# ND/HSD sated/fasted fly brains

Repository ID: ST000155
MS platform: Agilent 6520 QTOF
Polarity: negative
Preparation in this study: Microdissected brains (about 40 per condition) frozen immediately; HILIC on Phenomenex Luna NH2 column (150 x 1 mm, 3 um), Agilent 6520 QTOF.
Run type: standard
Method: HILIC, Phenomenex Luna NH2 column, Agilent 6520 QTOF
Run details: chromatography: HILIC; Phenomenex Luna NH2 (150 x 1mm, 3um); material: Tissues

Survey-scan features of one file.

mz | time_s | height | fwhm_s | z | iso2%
156.946 | 150 | 4.6e3 | 14 | - | -
310.901 | 150 | 4.2e3 | 11 | - | -
370.867 | 150 | 3.5e3 | 11 | 1 | 25
374.842 | 150 | 2.1e3 | 11 | - | -
292.890 | 151 | 1.0e4 | 11 | - | -
293.890 | 151 | 1.9e3 | 12 | - | -
161.027 | 151 | 1.9e3 | 13 | - | -
234.922 | 151 | 1.7e3 | 13 | - | -
176.928 | 151 | 1.6e3 | 17 | - | -
253.024 | 151 | 1.5e3 | 12 | - | -
294.890 | 152 | 2.0e3 | 12 | - | -
233.924 | 152 | 1.8e3 | 12 | - | -
374.848 | 152 | 1.5e3 | 6 | - | -
966.000 | 153 | 3.5e4 | 17 | 1 | -
955.971 | 153 | 3.2e4 | 17 | - | -
996.011 | 153 | 1.7e4 | 18 | - | -
999.920 | 153 | 1.4e4 | 22 | - | -
1001.919 | 153 | 1.4e4 | 19 | - | -
957.968 | 153 | 1.1e4 | 18 | - | -
254.906 | 153 | 2.0e3 | 14 | - | -
311.203 | 153 | 1.6e3 | 8 | - | -
194.939 | 154 | 3.7e3 | 16 | - | -
255.232 | 154 | 3.0e3 | 117 | - | -
258.920 | 154 | 2.5e3 | 399 | - | -
336.897 | 155 | 3.9e3 | 13 | 1 | 25
171.138 | 155 | 1.8e3 | 39 | - | -
956.974 | 156 | 6.0e3 | 17 | - | -
997.014 | 156 | 3.5e3 | 18 | - | -
1000.924 | 156 | 2.9e3 | 19 | - | -
208.097 | 157 | 1.6e4 | 5 | - | -
235.181 | 157 | 4.4e3 | 8 | - | -
115.076 | 157 | 1.4e3 | 26 | - | -
233.154 | 158 | 1.3e4 | 5 | - | -
212.073 | 158 | 1.6e3 | 14 | - | -
362.288 | 159 | 1.5e3 | 7 | - | -
176.045 | 180 | 1.4e3 | 26 | - | -
208.072 | 185 | 1.5e3 | 16 | - | -
1040.041 | 186 | 4.0e4 | 4 | 1 | 4
1002.923 | 186 | 2.7e3 | 7 | 1 | -
691.979 | 186 | 2.5e3 | 4 | - | -
120.039 | 186 | 2.1e3 | 6 | - | -
261.060 | 186 | 1.9e3 | 7 | - | -
292.890 | 186 | 1.4e3 | 15 | - | -
255.231 | 201 | 2.6e3 | 27 | - | -
292.890 | 206 | 1.7e3 | 35 | - | -
283.264 | 206 | 1.7e3 | 114 | - | -
193.054 | 207 | 1.5e3 | 142 | - | -
285.099 | 215 | 1.8e3 | 53 | - | -
351.220 | 232 | 4.1e3 | 14 | - | -
439.272 | 233 | 2.8e3 | 14 | 1 | -
335.225 | 233 | 2.3e3 | 14 | - | -
483.301 | 233 | 1.9e3 | 16 | 1 | -
421.226 | 234 | 1.4e4 | 15 | 1 | 10
321.210 | 234 | 3.9e3 | 14 | 1 | -
465.305 | 235 | 2.3e3 | 13 | 1 | -
395.247 | 236 | 3.5e3 | 12 | 1 | -
337.206 | 238 | 4.9e3 | 15 | - | -
469.285 | 239 | 2.0e3 | 13 | 1 | -
415.186 | 239 | 2.0e3 | 11 | 1 | -
307.194 | 240 | 6.0e3 | 15 | 1 | -
469.281 | 240 | 2.1e3 | 13 | 1 | -
381.231 | 241 | 3.7e3 | 15 | 1 | -
425.257 | 241 | 2.8e3 | 14 | - | -
377.236 | 242 | 2.0e3 | 14 | 1 | -
367.216 | 244 | 2.5e3 | 19 | 1 | -
323.190 | 245 | 2.7e3 | 16 | 1 | -
411.242 | 245 | 1.7e3 | 20 | - | -
208.070 | 246 | 1.7e3 | 160 | - | -
293.179 | 247 | 1.4e4 | 14 | 1 | -
397.227 | 249 | 2.1e3 | 16 | 1 | -
353.202 | 250 | 3.0e3 | 14 | 1 | -
279.163 | 253 | 5.8e3 | 15 | 1 | -
248.972 | 254 | 6.8e3 | 129 | - | -
349.205 | 254 | 5.1e3 | 17 | 1 | -
309.174 | 254 | 3.7e3 | 16 | 1 | -
209.067 | 254 | 1.7e3 | 43 | - | -
653.301 | 257 | 2.7e3 | 21 | 1 | -
292.890 | 257 | 1.5e3 | 122 | 1 | -
339.199 | 258 | 7.0e3 | 17 | 1 | 9
253.083 | 258 | 1.8e3 | 13 | - | -
171.138 | 259 | 1.7e3 | 62 | - | -
367.358 | 260 | 3.3e3 | 16 | 1 | -
285.095 | 261 | 1.8e3 | 9 | - | -
283.069 | 261 | 1.7e3 | 11 | - | -
265.148 | 262 | 1.6e4 | 16 | 1 | 7
245.042 | 262 | 4.4e3 | 62 | - | -
247.044 | 262 | 3.5e3 | 122 | - | -
381.373 | 262 | 1.5e3 | 23 | - | -
327.183 | 264 | 1.5e3 | 16 | - | -
325.184 | 265 | 2.1e4 | 19 | - | -
499.149 | 266 | 3.4e3 | 18 | - | -
326.187 | 269 | 4.6e3 | 18 | - | -
241.072 | 269 | 2.1e3 | 24 | - | -
311.168 | 276 | 1.8e4 | 18 | 1 | 11
485.133 | 276 | 2.7e3 | 18 | 1 | -
1040.038 | 279 | 2.8e4 | 4 | 1 | -
339.327 | 279 | 1.6e3 | 25 | 1 | -
311.291 | 279 | 1.6e3 | 14 | - | -
297.152 | 285 | 8.0e3 | 21 | 1 | 9
471.119 | 287 | 1.5e3 | 17 | 1 | -
192.902 | 288 | 1.4e3 | 215 | - | -
311.295 | 289 | 3.3e3 | 22 | - | -
233.925 | 299 | 1.6e3 | 18 | - | -
270.882 | 302 | 1.6e3 | 23 | - | -
285.270 | 307 | 3.0e3 | 16 | - | -
283.264 | 310 | 1.0e5 | 21 | 1 | -
379.251 | 311 | 3.3e3 | 20 | 1 | 22
285.099 | 313 | 2.3e3 | 305 | - | -
281.248 | 316 | 3.7e3 | 26 | 1 | -
171.137 | 318 | 1.7e3 | 74 | - | -
247.047 | 319 | 1.7e3 | 8 | - | -
233.044 | 321 | 1.4e3 | 35 | - | -
251.095 | 323 | 5.7e3 | 23 | - | -
269.248 | 324 | 4.9e3 | 25 | 1 | -
351.219 | 330 | 2.8e3 | 24 | - | -
255.233 | 335 | 7.1e4 | 30 | 1 | 2
224.057 | 346 | 1.5e3 | 13 | - | -
224.054 | 347 | 1.7e3 | 17 | - | -
253.217 | 347 | 1.5e3 | 34 | - | -
210.926 | 348 | 2.5e3 | 16 | - | -
241.217 | 357 | 7.1e3 | 36 | - | -
248.972 | 360 | 7.4e3 | 302 | - | -
1040.039 | 363 | 4.3e4 | 4 | 1 | 5
806.989 | 363 | 5.5e3 | 23 | 1 | -
956.975 | 363 | 3.3e3 | 133 | - | -
968.000 | 363 | 2.2e3 | 158 | 1 | -
983.995 | 363 | 1.7e3 | 38 | - | -
233.045 | 367 | 1.5e3 | 86 | - | -
270.879 | 369 | 1.6e3 | 66 | - | -
227.201 | 374 | 1.2e4 | 39 | - | -
208.070 | 374 | 1.7e3 | 95 | - | -
228.205 | 378 | 2.4e3 | 33 | - | -
313.217 | 380 | 4.2e3 | 40 | - | -
303.232 | 382 | 2.9e3 | 35 | - | -
301.216 | 386 | 1.8e3 | 65 | - | -
193.055 | 392 | 1.6e3 | 26 | - | -
213.186 | 399 | 2.0e3 | 29 | - | -
233.924 | 408 | 1.4e3 | 14 | - | -
210.923 | 409 | 2.6e3 | 80 | - | -
176.982 | 409 | 1.6e3 | 240 | - | -
247.048 | 412 | 1.9e3 | 12 | - | -
300.205 | 414 | 1.8e3 | 34 | - | -
299.202 | 418 | 7.6e3 | 31 | - | -
176.982 | 426 | 1.5e3 | 22 | - | -
247.048 | 431 | 1.9e3 | 26 | - | -
199.170 | 432 | 6.0e3 | 26 | 1 | -
1040.038 | 444 | 2.7e4 | 4 | 1 | 6
261.058 | 444 | 1.8e3 | 4 | - | -
192.902 | 457 | 1.5e3 | 37 | - | -
207.069 | 461 | 9.0e3 | 490 | - | -
210.924 | 468 | 2.6e3 | 58 | - | -
208.070 | 468 | 1.5e3 | 58 | - | -
293.175 | 469 | 1.8e3 | 15 | - | -
247.046 | 470 | 2.0e3 | 56 | - | -
249.025 | 480 | 1.5e3 | 6 | - | -
171.138 | 482 | 5.7e3 | 14 | 1 | -
119.976 | 482 | 1.8e3 | 15 | - | -
237.079 | 484 | 2.1e3 | 13 | - | -
210.926 | 488 | 2.5e3 | 13 | - | -
967.996 | 493 | 1.5e3 | 7 | - | -
210.926 | 497 | 3.0e3 | 14 | - | -
315.253 | 500 | 1.5e3 | 16 | - | -
176.044 | 502 | 2.5e3 | 415 | - | -
270.880 | 502 | 1.9e3 | 175 | - | -
157.123 | 505 | 1.1e4 | 12 | 1 | -
174.954 | 508 | 2.1e3 | 242 | - | -
156.950 | 510 | 1.5e3 | 19 | - | -
207.012 | 513 | 1.8e3 | 8 | - | -
210.924 | 514 | 2.6e3 | 22 | - | -
288.909 | 516 | 1.7e3 | 180 | - | -
208.071 | 517 | 1.7e3 | 13 | - | -
997.015 | 517 | 1.5e3 | 195 | - | -
1041.046 | 518 | 2.2e3 | 8 | - | -
247.046 | 518 | 2.1e3 | 31 | - | -
208.934 | 520 | 4.2e3 | 377 | - | -
143.107 | 523 | 3.7e3 | 16 | 1 | -
110.976 | 525 | 2.4e3 | 9 | - | -
156.948 | 525 | 1.9e3 | 46 | - | -
193.053 | 525 | 1.5e3 | 99 | - | -
210.922 | 533 | 2.8e3 | 12 | - | -
174.954 | 533 | 2.3e3 | 87 | - | -
208.070 | 537 | 1.5e3 | 17 | - | -
192.902 | 541 | 1.5e3 | 174 | - | -
210.920 | 554 | 2.6e3 | 19 | - | -
234.920 | 554 | 1.6e3 | 16 | - | -
176.928 | 556 | 1.6e3 | 217 | - | -
258.920 | 558 | 1.6e3 | 79 | - | -
208.934 | 559 | 4.5e3 | 86 | 1 | -
270.881 | 560 | 1.7e3 | 111 | - | -
285.099 | 561 | 1.9e3 | 82 | - | -
283.264 | 568 | 2.0e3 | 152 | - | -
132.936 | 571 | 1.8e3 | 125 | - | -
210.925 | 573 | 2.8e3 | 52 | - | -
1040.038 | 574 | 3.1e4 | 4 | 1 | 4
691.977 | 574 | 2.5e3 | 4 | - | -
120.038 | 574 | 1.6e3 | 26 | - | -
261.060 | 574 | 1.5e3 | 8 | - | -
983.995 | 574 | 1.5e3 | 6 | - | -
233.045 | 579 | 1.7e3 | 115 | - | -
134.972 | 582 | 1.5e3 | 94 | - | -
247.046 | 583 | 1.9e3 | 30 | - | -
288.908 | 588 | 2.3e3 | 153 | - | -
233.044 | 589 | 2.0e3 | 88 | - | -
234.922 | 589 | 1.7e3 | 59 | - | -
956.974 | 590 | 1.5e3 | 111 | - | -
242.176 | 598 | 7.4e3 | 15 | 1 | -
254.904 | 599 | 1.5e3 | 69 | - | -
286.911 | 608 | 4.7e3 | 145 | - | -
247.046 | 609 | 2.1e3 | 65 | - | -
210.922 | 614 | 2.2e3 | 70 | - | -
364.888 | 614 | 1.5e3 | 102 | - | -
233.046 | 614 | 1.4e3 | 18 | - | -
1002.923 | 618 | 1.5e3 | 121 | - | -
234.924 | 619 | 1.7e3 | 8 | - | -
234.920 | 625 | 1.6e3 | 21 | - | -
210.919 | 629 | 1.8e3 | 8 | - | -
292.892 | 632 | 2.5e3 | 10 | - | -
121.029 | 641 | 1.7e3 | 21 | - | -
174.954 | 654 | 2.2e3 | 115 | - | -
234.923 | 658 | 1.4e3 | 34 | - | -
310.900 | 660 | 1.8e3 | 100 | - | -
233.923 | 662 | 2.0e3 | 134 | - | -
247.045 | 663 | 1.9e3 | 11 | - | -
254.958 | 668 | 1.5e3 | 43 | - | -
292.891 | 670 | 2.5e3 | 106 | - | -
210.919 | 671 | 1.9e3 | 10 | - | -
210.920 | 690 | 1.7e3 | 16 | - | -
210.921 | 698 | 1.6e3 | 31 | - | -
152.937 | 703 | 1.5e3 | 18 | - | -
996.011 | 714 | 1.7e3 | 141 | - | -
1041.040 | 715 | 3.0e3 | 4 | - | -
134.972 | 718 | 1.7e3 | 80 | - | -
174.955 | 720 | 1.8e3 | 7 | - | -
174.952 | 724 | 1.6e3 | 10 | - | -
254.959 | 728 | 2.7e3 | 109 | - | -
156.950 | 728 | 2.3e3 | 209 | - | -
138.941 | 728 | 2.0e3 | 237 | - | -
255.234 | 731 | 1.8e3 | 27 | - | -
198.964 | 731 | 1.6e3 | 42 | - | -
59.015 | 733 | 4.2e3 | 89 | - | -
294.901 | 733 | 1.6e3 | 69 | - | -
188.938 | 735 | 4.6e3 | 69 | - | -
1002.922 | 739 | 1.5e3 | 93 | - | -
286.912 | 740 | 1.7e3 | 15 | - | -
141.016 | 741 | 1.2e4 | 86 | - | -
176.983 | 741 | 5.8e3 | 96 | - | -
122.967 | 741 | 2.6e3 | 77 | - | -
204.913 | 741 | 2.2e3 | 131 | - | -
98.952 | 744 | 1.9e3 | 187 | - | -
1041.040 | 748 | 3.0e3 | 4 | - | -
116.962 | 753 | 4.8e3 | 307 | - | -
292.895 | 757 | 1.5e3 | 40 | - | -
176.928 | 762 | 1.6e3 | 38 | - | -
210.919 | 791 | 1.5e3 | 21 | - | -
255.233 | 798 | 1.6e3 | 179 | - | -
210.916 | 822 | 2.2e3 | 40 | - | -
174.954 | 826 | 2.6e3 | 113 | - | -
1040.040 | 827 | 9.8e3 | 4 | - | -
288.908 | 836 | 1.9e3 | 33 | - | -
210.918 | 859 | 2.8e3 | 57 | - | -
364.888 | 889 | 1.6e3 | 45 | 1 | -
234.923 | 895 | 2.6e3 | 34 | - | -
132.936 | 896 | 3.2e3 | 219 | - | -
248.971 | 896 | 2.2e3 | 27 | - | -
156.945 | 896 | 2.2e3 | 244 | - | -
1040.042 | 899 | 1.2e4 | 4 | 1 | -
705.991 | 899 | 3.5e3 | 31 | - | -
956.973 | 899 | 1.5e3 | 15 | - | -
176.982 | 900 | 1.6e3 | 35 | - | -
270.881 | 905 | 1.9e3 | 111 | - | -
155.946 | 907 | 2.5e3 | 204 | - | -
210.919 | 908 | 3.4e3 | 71 | - | -
114.926 | 910 | 1.7e3 | 213 | - | -
293.892 | 913 | 1.4e3 | 20 | - | -
192.902 | 916 | 2.2e3 | 109 | - | -
157.123 | 920 | 2.1e3 | 77 | - | -
1041.042 | 921 | 2.5e3 | 10 | - | -
214.915 | 930 | 1.7e3 | 52 | - | -
270.883 | 931 | 1.4e3 | 40 | - | -
1000.925 | 932 | 1.6e3 | 48 | - | -
207.071 | 936 | 2.6e3 | 10 | - | -
214.914 | 942 | 1.6e3 | 15 | - | -
138.940 | 948 | 1.5e3 | 86 | - | -
255.233 | 950 | 1.6e3 | 57 | - | -
294.888 | 952 | 1.5e3 | 42 | - | -
248.973 | 953 | 2.5e3 | 91 | - | -
662.100 | 955 | 7.7e3 | 13 | 1 | 7
540.053 | 956 | 1.3e4 | 13 | 1 | 5
578.009 | 956 | 2.6e3 | 14 | - | -
192.903 | 967 | 1.6e3 | 29 | - | -
293.892 | 967 | 1.6e3 | 20 | - | -
192.903 | 982 | 1.6e3 | 25 | - | -
270.885 | 1002 | 1.6e3 | 40 | - | -
214.914 | 1003 | 2.1e3 | 184 | - | -
311.901 | 1006 | 1.5e3 | 31 | - | -
366.886 | 1007 | 2.2e3 | 142 | - | -
210.928 | 1008 | 3.1e3 | 6 | - | -
248.974 | 1011 | 1.5e3 | 11 | - | -
310.902 | 1016 | 5.1e3 | 212 | - | -
442.866 | 1016 | 1.5e3 | 111 | - | -
234.923 | 1020 | 4.0e3 | 228 | - | -
150.936 | 1020 | 1.7e3 | 197 | - | -
248.972 | 1023 | 2.2e3 | 92 | - | -
196.905 | 1028 | 1.7e3 | 165 | - | -
233.924 | 1030 | 5.1e3 | 223 | - | -
286.912 | 1033 | 1.1e4 | 203 | 1 | 54
232.924 | 1034 | 2.9e4 | 242 | - | -
364.889 | 1034 | 4.4e3 | 186 | 1 | -
210.926 | 1036 | 3.3e3 | 34 | - | -
192.903 | 1039 | 1.7e3 | 55 | - | -
335.903 | 1052 | 1.8e3 | 15 | - | -
705.996 | 1057 | 1.5e3 | 7 | - | -
208.934 | 1075 | 6.5e3 | 189 | - | -
705.992 | 1080 | 2.2e3 | 92 | - | -
156.946 | 1082 | 2.0e3 | 49 | - | -
306.077 | 1110 | 3.8e3 | 22 | - | -
312.904 | 1112 | 1.9e3 | 112 | - | -
194.934 | 1115 | 1.4e3 | 7 | - | -
259.922 | 1117 | 1.5e3 | 42 | - | -
412.825 | 1122 | 4.1e3 | 33 | 1 | -
535.809 | 1122 | 3.0e3 | 34 | - | -
248.973 | 1123 | 1.1e4 | 9 | - | -
533.812 | 1123 | 1.9e3 | 29 | - | -
656.791 | 1123 | 1.7e3 | 21 | 1 | -
638.784 | 1123 | 1.7e3 | 21 | - | -
474.842 | 1124 | 1.5e4 | 30 | 1 | 26
552.819 | 1124 | 2.6e3 | 26 | - | -
594.777 | 1124 | 2.3e3 | 33 | - | -
257.925 | 1124 | 1.7e3 | 58 | - | -
455.833 | 1124 | 1.6e3 | 18 | - | -
291.084 | 1125 | 8.2e4 | 9 | 1 | 3
329.031 | 1125 | 3.0e4 | 8 | 1 | 4
292.891 | 1125 | 9.6e3 | 202 | - | -
456.832 | 1125 | 5.8e3 | 24 | - | -
258.921 | 1125 | 5.5e3 | 91 | - | -
414.874 | 1125 | 4.1e3 | 32 | 1 | 31
473.845 | 1125 | 3.7e3 | 23 | - | -
578.817 | 1125 | 3.6e3 | 18 | - | -
335.902 | 1125 | 3.6e3 | 34 | - | -
518.849 | 1125 | 3.1e3 | 29 | - | -
164.012 | 1125 | 2.8e3 | 8 | - | -
293.891 | 1125 | 2.2e3 | 202 | - | -
458.831 | 1125 | 1.5e3 | 23 | - | -
396.866 | 1126 | 1.8e4 | 32 | 1 | 21
534.809 | 1126 | 7.2e3 | 34 | - | -
395.869 | 1126 | 3.9e3 | 31 | - | -
370.868 | 1126 | 3.5e3 | 149 | 1 | -
351.013 | 1126 | 3.2e3 | 9 | - | -
274.881 | 1126 | 2.3e3 | 73 | - | -
313.054 | 1126 | 2.3e3 | 12 | - | -
430.836 | 1126 | 1.9e3 | 49 | - | -
173.957 | 1127 | 3.7e3 | 344 | - | -
336.899 | 1128 | 1.5e4 | 51 | 1 | -
315.045 | 1128 | 1.7e3 | 9 | 1 | -
579.816 | 1129 | 1.6e3 | 19 | - | -
344.006 | 1130 | 1.4e4 | 9 | 1 | 3
440.873 | 1130 | 2.2e3 | 43 | - | -
457.833 | 1130 | 2.0e3 | 20 | - | -
294.890 | 1130 | 1.9e3 | 168 | - | -
156.946 | 1131 | 2.5e3 | 27 | - | -
536.807 | 1131 | 2.3e3 | 39 | - | -
500.839 | 1132 | 1.6e3 | 27 | 1 | -
196.904 | 1133 | 1.6e3 | 26 | - | -
352.858 | 1134 | 3.6e3 | 55 | - | -
490.802 | 1134 | 1.6e3 | 37 | - | -
117.035 | 1140 | 2.6e3 | 5 | - | -
155.964 | 1141 | 2.5e3 | 9 | - | -
137.044 | 1142 | 6.3e4 | 9 | - | -
115.020 | 1142 | 3.8e3 | 9 | - | -
982.999 | 1142 | 3.0e3 | 257 | - | -
198.974 | 1142 | 2.1e3 | 6 | - | -
154.964 | 1143 | 2.3e4 | 9 | - | -
119.036 | 1143 | 1.8e4 | 12 | - | -
241.019 | 1143 | 1.5e4 | 9 | - | -
133.031 | 1143 | 1.5e4 | 9 | 1 | -
240.023 | 1143 | 4.6e3 | 7 | - | -
74.039 | 1143 | 3.9e3 | 9 | - | -
317.999 | 1143 | 3.3e3 | 9 | - | -
396.970 | 1143 | 3.1e3 | 7 | 1 | -
706.000 | 1143 | 1.8e3 | 15 | 1 | -
172.975 | 1144 | 3.2e4 | 9 | - | -
318.996 | 1144 | 9.6e3 | 9 | - | -
175.060 | 1146 | 5.9e3 | 9 | - | -
173.974 | 1146 | 3.9e3 | 9 | - | -
207.087 | 1146 | 3.1e3 | 9 | - | -
310.920 | 1146 | 2.5e3 | 9 | - | -
175.051 | 1147 | 5.7e3 | 7 | - | -
314.972 | 1147 | 2.0e3 | 7 | - | -
462.955 | 1148 | 2.6e3 | 9 | - | -
139.004 | 1148 | 2.1e3 | 12 | - | -
422.968 | 1148 | 1.6e3 | 12 | - | -
482.928 | 1148 | 1.4e3 | 7 | - | -
171.015 | 1149 | 1.1e4 | 6 | - | -
326.969 | 1149 | 8.7e3 | 6 | 1 | -
229.021 | 1149 | 6.6e3 | 6 | - | -
248.990 | 1149 | 4.1e3 | 12 | - | -
404.947 | 1149 | 2.9e3 | 8 | - | -
307.000 | 1149 | 2.6e3 | 8 | - | -
492.962 | 1149 | 1.7e3 | 8 | 1 | -
421.004 | 1150 | 4.8e3 | 9 | - | -
